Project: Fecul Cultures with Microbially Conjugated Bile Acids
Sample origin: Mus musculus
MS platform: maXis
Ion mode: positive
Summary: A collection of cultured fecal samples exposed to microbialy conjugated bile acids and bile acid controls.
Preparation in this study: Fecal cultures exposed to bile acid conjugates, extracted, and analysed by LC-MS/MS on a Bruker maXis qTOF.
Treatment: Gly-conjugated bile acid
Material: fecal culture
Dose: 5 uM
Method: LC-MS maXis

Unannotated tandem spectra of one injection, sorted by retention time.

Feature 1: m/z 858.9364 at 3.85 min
strong (>30%): 647.2527 858.9340
medium (5-30%): 230.1071 244.1220 277.0998 292.1631 341.1787 348.1388 391.2328 392.2314 435.1802 475.2212 500.1886 648.2526 649.2484 746.3199
weak (<5%): 181.0963 188.0994 256.1581 259.0860 374.2047 389.2218 458.2074 516.1865 550.2080 660.3240 680.4031 729.4207 729.4506 748.3303 785.4264 807.3044 855.4542 856.3190 856.4411 856.8846

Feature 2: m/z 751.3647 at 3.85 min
strong (>30%): 261.1216 263.1379 326.1693 392.1782 489.2373 751.3694
medium (5-30%): 166.0842 167.0901 169.1353 173.0962 175.0837 185.1659 197.1305 198.1247 201.1205 213.0809 230.1123 233.1283 247.1081 258.1666 264.1370 288.1198 315.0849 327.1684 327.1889 328.1780 334.1902 360.1916 374.1688 390.1652 461.2356 467.1377 468.2453 471.2242 490.2422 588.2976

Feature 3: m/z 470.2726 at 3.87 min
strong (>30%): 229.1512
medium (5-30%): 120.0797 127.0857 155.0800 183.1495 230.1554 231.1597 410.2392
weak (<5%): 101.0714 112.0849 136.0777 169.1316 183.1083 195.1501 201.1322 214.1288 217.1300 226.1577 227.0641 230.0732 297.1707 467.2704

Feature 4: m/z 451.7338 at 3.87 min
strong (>30%): 120.0824 229.1533 350.1357
medium (5-30%): 129.1014 136.0743 167.0788 169.1335 175.0746 183.1479 184.1096 189.1022 195.0753 201.1239 207.1109 212.1013 217.1078 217.1298 226.1180 230.1519 235.1094 264.1405 270.1159 278.1591 285.1642 287.0987 309.1458 325.1862 331.1578 332.1245 351.1342 377.2177 418.1965 423.2368 435.2321 440.2560
weak (<5%): 115.0891

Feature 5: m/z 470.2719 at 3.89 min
strong (>30%): 229.1512
medium (5-30%): 120.0804 127.0829 183.1121 183.1455 229.1157 230.1547 427.2774 467.2560
weak (<5%): 84.0780 86.0909 130.0466 132.1012 155.0772 156.0829 166.0824 169.0910 169.1277 184.1506 200.1413 201.1226 209.1376 211.1068 213.1617 217.1290 228.1339 245.1278 254.1423 281.1335 313.6966 358.1652 359.1211 390.7180 393.2147 410.2583 450.2451

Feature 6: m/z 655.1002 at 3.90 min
strong (>30%): 229.1530 230.1096 231.0956
medium (5-30%): 86.0940 115.0411 132.1012 157.0952 187.1060 187.1408 188.1032 199.1032 201.1221 203.1042 214.0895 216.0956 226.1218 229.0942 230.1566 232.0981 233.0949 233.1486 234.1497 243.1420 244.1245 251.0986 263.1310 293.1637 302.1529 327.1302 328.1351 328.2158 374.2015 391.2359 426.1985 566.2625 652.3560

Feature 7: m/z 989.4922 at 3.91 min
strong (>30%): 440.2463
medium (5-30%): 212.1018 229.1539 441.2525 550.2526 989.4928
weak (<5%): 213.1046 230.1575 231.0944 316.1492 405.2014 437.1682 442.2532 522.2560 523.2578 527.2397 532.2473 551.2488 647.3101 744.3238 761.3466 762.3806

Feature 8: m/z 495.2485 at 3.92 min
strong (>30%): 207.1103 212.0990 229.1522 235.1045
medium (5-30%): 120.0799 129.1013 167.0810 184.1072 208.1128 215.1004 230.1546 231.1505 264.1287 303.1709 309.1428 316.1436 322.1408 356.1568 377.2265 419.1506 437.1711 440.2482 482.2163
weak (<5%): 136.0733 162.0875 173.1232 183.1432 203.0663 263.1420 288.1620 326.1718 354.1622 401.1596 402.1762 435.2216 438.1598

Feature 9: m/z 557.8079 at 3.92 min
strong (>30%): 155.0786 215.1364 272.1598
medium (5-30%): 86.0941 110.0695 127.0868 129.0967 136.0694 169.1289 187.0636 187.1024 197.1281 216.1398 217.1405 229.1532 243.1317 247.1455 249.1601 256.1218 258.1078 259.1093 267.1502 284.1286 285.1303 294.1756 318.1552 355.1640 357.1690 372.1915 373.1801 405.2176 409.1976 415.2206 421.1579 468.1972 534.2499

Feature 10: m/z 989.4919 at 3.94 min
strong (>30%): 440.2458
medium (5-30%): 212.1001 229.1513 437.1636 441.2480 550.2486 989.4899
weak (<5%): 230.1534 343.1952 442.2536 522.2573 551.2458 553.3296 761.3418 762.3427 972.4807

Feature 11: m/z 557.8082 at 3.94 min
strong (>30%): 155.0785 215.1368 272.1573
medium (5-30%): 101.0689 136.0742 169.1293 216.1399 229.1523 230.1149 243.1318 249.1550 258.1076 273.1554 277.1543 284.1217 310.2086 367.2283 385.2397 405.2057 415.2123 421.1653 534.2495
weak (<5%): 120.0812 127.0866 197.1282 212.1018 217.1338 235.1111 241.0768 244.1300 255.1283 256.1410 263.1300 360.1876 422.2338 436.2133

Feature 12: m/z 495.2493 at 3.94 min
strong (>30%): 207.1107 229.1528
medium (5-30%): 116.0671 120.0811 132.1009 136.0728 155.0763 167.0813 184.1093 188.0662 195.0706 201.1224 203.0628 208.1154 212.1010 213.0969 227.0964 230.1534 235.1024 264.1311 309.1407 316.1451 322.1406 373.1460 385.1697 405.1943 419.1569 420.1495 423.2238 437.1646 438.1788 440.2462 471.1346
weak (<5%): 127.0831 215.1401 402.1830

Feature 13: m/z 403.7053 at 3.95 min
strong (>30%): 120.0801 219.1506 245.1110 247.1423
medium (5-30%): 110.0686 115.0838 116.0650 119.0499 141.1012 143.0829 156.0843 169.0940 174.1257 186.1153 188.1463 201.1295 217.1286 220.1532 224.1461 227.0986 229.1530 235.1086 245.2596 246.1134 269.1645 296.1541 298.1609 300.1667 303.1002 311.6696 316.1591 318.1788 321.1869 365.1928 367.2023 390.1873

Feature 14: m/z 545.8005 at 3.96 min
strong (>30%): 217.1316 245.1265
medium (5-30%): 84.0821 118.0833 120.0808 129.1002 130.1049 136.0767 143.1160 147.0770 171.1105 197.1286 198.1224 199.1081 204.1322 218.1365 227.1007 231.1724 256.1682 292.1636 326.1732 339.2073 351.2049 450.2850 460.7536 461.2619 468.2405 473.2288 544.2828
weak (<5%): 110.0700 147.1191 169.0963 186.1103 215.1383 244.1213 391.2296

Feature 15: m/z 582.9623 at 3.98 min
strong (>30%): 263.1370
medium (5-30%): 86.0943 102.0569 110.0686 120.0776 132.0834 147.0715 156.0719 159.0802 166.0810 169.1309 181.0975 185.1635 195.1001 205.0951 212.1018 213.1547 214.1604 226.1544 227.0991 229.1526 244.0907 244.1255 245.1299 261.1173 266.1602 326.1709 359.6870 371.6999 385.6754 391.1831 393.1844 393.6791 400.2115 519.2595 526.2448

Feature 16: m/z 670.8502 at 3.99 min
strong (>30%): 201.1199 300.1884 358.1947
medium (5-30%): 173.1254 199.1061 217.1306 227.1008 245.1304 255.1688 263.1349 301.1924 359.2013 435.2522 463.2526 480.2617 521.2524 634.3289 668.3246 669.3328
weak (<5%): 120.0761 136.0727 183.1413 189.0894 202.1252 228.0986 243.1403 244.1257 246.1316 283.1474 284.1425 311.1451 340.1840 464.2602 521.7681 560.3040 635.3384

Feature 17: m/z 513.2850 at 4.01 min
strong (>30%): 245.1103
medium (5-30%): 120.0789 171.1440 173.1264 199.1398 209.0886 227.0981 246.1123 342.1735 358.2117 455.2660 472.2869
weak (<5%): 84.0424 98.0600 148.0572 197.1249 201.1234 214.1453 217.1353 228.1313 229.1482 241.0941 274.1812 306.1443 315.1821 355.1595 373.1599 396.6940 404.1997 427.2612 428.2706 453.2102 456.2633 473.2949 486.2621

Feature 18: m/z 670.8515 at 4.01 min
strong (>30%): 201.1215 300.1905 358.1932
medium (5-30%): 120.0773 126.0505 129.1075 136.0707 143.1138 173.1290 182.0719 202.1237 206.1157 227.0990 229.1548 245.1233 253.0872 263.1387 283.1426 301.1913 304.1285 323.1628 340.1789 359.1965 360.2124 365.1451 391.1851 397.2306 435.2588 463.2594 464.2477 520.2265 570.7958 634.3237 635.3321 665.7155 669.3447

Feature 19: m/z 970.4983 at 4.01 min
strong (>30%): 399.1613 644.3003 645.3044 970.4953
medium (5-30%): 171.0771 184.1146 214.1633 228.1344 244.1311 256.1462 277.1580 284.1454 327.2019 398.1693 400.1580 411.2043 425.2496 432.1849 443.2259 481.2583 513.2063 527.2252 583.3186 610.3458 626.2952 725.3591 726.3482 727.2109 741.3558 758.3602 759.3379 832.6725 853.4115 855.4502 961.7621 968.4203

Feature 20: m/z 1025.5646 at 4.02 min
strong (>30%): 827.4272 828.4312 1025.5658
medium (5-30%): 121.0726 186.0731 203.1321 217.1240 225.1145 230.1488 242.1489 267.1305 295.0966 355.1660 360.2111 373.1667 413.2041 429.1778 437.1824 583.3073 584.3184 585.3312 653.4165 781.4489 782.4718 783.4749 827.2169 830.4536 845.3713 863.7905 881.9072 958.4663 961.6773 976.6213 1011.6133 1021.6167 1024.0300

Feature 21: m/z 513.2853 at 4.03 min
strong (>30%): 245.1112
medium (5-30%): 171.1461 199.1431 217.1329 246.1156 342.1822 427.2650 455.2646 456.2686 472.2898
weak (<5%): 84.0423 120.0784 148.0570 172.1496 199.1039 209.0900 227.1024 296.1917 343.1818 358.2101 453.2097 473.2859 486.2766

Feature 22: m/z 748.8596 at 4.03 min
strong (>30%): 263.1370
medium (5-30%): 196.0580 259.0743 264.1385 277.0826
weak (<5%): 166.0475 166.0839 185.0892 213.1188 214.1205 260.0572 265.1435 278.0821 356.1219 374.1717 392.1794 503.1932 521.2071 714.3845

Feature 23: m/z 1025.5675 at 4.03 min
strong (>30%): 781.4490 827.4251 828.4304 1025.5587
medium (5-30%): 234.1208 343.1838 356.1476 373.1698 455.2612 583.3165 584.3021 584.3313 782.4525 829.4227 949.3831
weak (<5%): 195.0765 204.0858 213.1405 226.1176 229.1469 245.1281 247.1129 327.0940 389.2148 392.1925 396.1987 440.1927 487.2701 611.2227 653.4017 656.7535 960.8141 978.4257 1008.7021 1023.1850 1023.4755

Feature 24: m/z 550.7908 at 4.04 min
strong (>30%): 230.1105
medium (5-30%): 136.0752 173.1261 183.1451 212.0923 213.0803 215.1382 217.1213 229.1535 231.1146 232.1256 233.1338 235.1389 245.1448 246.1334 253.1356 261.1219 263.1384 302.1758 337.2187 365.2188 366.2181 390.1699 464.2962 507.2584
weak (<5%): 84.0811 137.0792 191.0780 197.1246 201.0936 211.1431 213.1608 315.1599 422.1539 427.2236 505.1863

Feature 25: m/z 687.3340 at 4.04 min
strong (>30%): 229.1508 440.2447
medium (5-30%): 120.0805 212.1005 213.1198 217.0785 230.1523 263.1360 288.1153 441.2453 534.2103 619.2784
weak (<5%): 127.0882 168.0856 183.1429 189.0855 217.1073 225.0811 249.1105 260.1231 309.1469 316.1463 333.1456 343.1892 395.2253 403.1950 423.2264 439.2821 442.2523 454.1772 472.1937 527.2416 535.2197 573.2541 601.2535 685.3705

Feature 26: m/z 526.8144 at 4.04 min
strong (>30%): 229.1526
medium (5-30%): 171.1119 171.1443 187.1074 199.1428 230.1554 441.7464
weak (<5%): 86.0978 89.0604 142.0851 143.1174 183.1444 215.0974 216.1003 226.0778 231.1529 233.1247 245.1177 251.1481 313.6937 339.2388 365.1900 376.2188 376.6828 425.2030 425.7216 442.2585 466.2418 470.2630 478.2786 479.2993 494.2348 508.2304 524.3454 525.2769 526.8088

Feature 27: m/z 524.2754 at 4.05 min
strong (>30%): 187.1056 229.1516
medium (5-30%): 171.1487 199.1405 215.1015 230.1555 245.1113 251.1492 425.2030 494.2313
weak (<5%): 103.0553 110.0717 141.1071 142.0853 146.0865 155.0749 164.0861 169.0936 169.1289 171.1112 181.1343 183.1430 188.1120 215.1445 223.1540 226.1632 242.1237 246.1129 254.1456 281.1376 365.2051 393.2209 394.1841 441.7601 461.2681 524.2722

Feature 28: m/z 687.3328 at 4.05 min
strong (>30%): 229.1526 440.2479
medium (5-30%): 212.0998 213.1232 217.0804 230.1549 288.1169 441.2490 534.2219
weak (<5%): 183.1456 189.0835 215.1377 217.1231 263.1357 309.1452 332.1597 343.1943 344.1998 385.1692 423.2204 472.1999 535.2195 553.3299 601.2568 619.2695 620.2681 647.2979

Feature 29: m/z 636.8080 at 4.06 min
strong (>30%): 229.1525
medium (5-30%): 212.1016 230.1565 343.1936 440.2496 441.2645 534.2158
weak (<5%): 141.0597 159.0733 167.0797 183.1448 184.1049 187.0703 189.0843 231.1685 261.1234 284.1220 309.1413 314.1529 326.1681 353.1443 371.1586 423.2213 437.1653 442.2581 490.2343 500.2161 516.1980 527.2396 535.2306 535.2673 605.2498

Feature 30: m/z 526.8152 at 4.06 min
strong (>30%): 229.1538
medium (5-30%): 171.1114 187.1054 230.1556
weak (<5%): 86.0943 169.1283 183.1493 215.1006 231.1579 251.1495 365.1936 425.2050 441.7644 470.2771 507.3150 523.3323 524.3443 526.8098
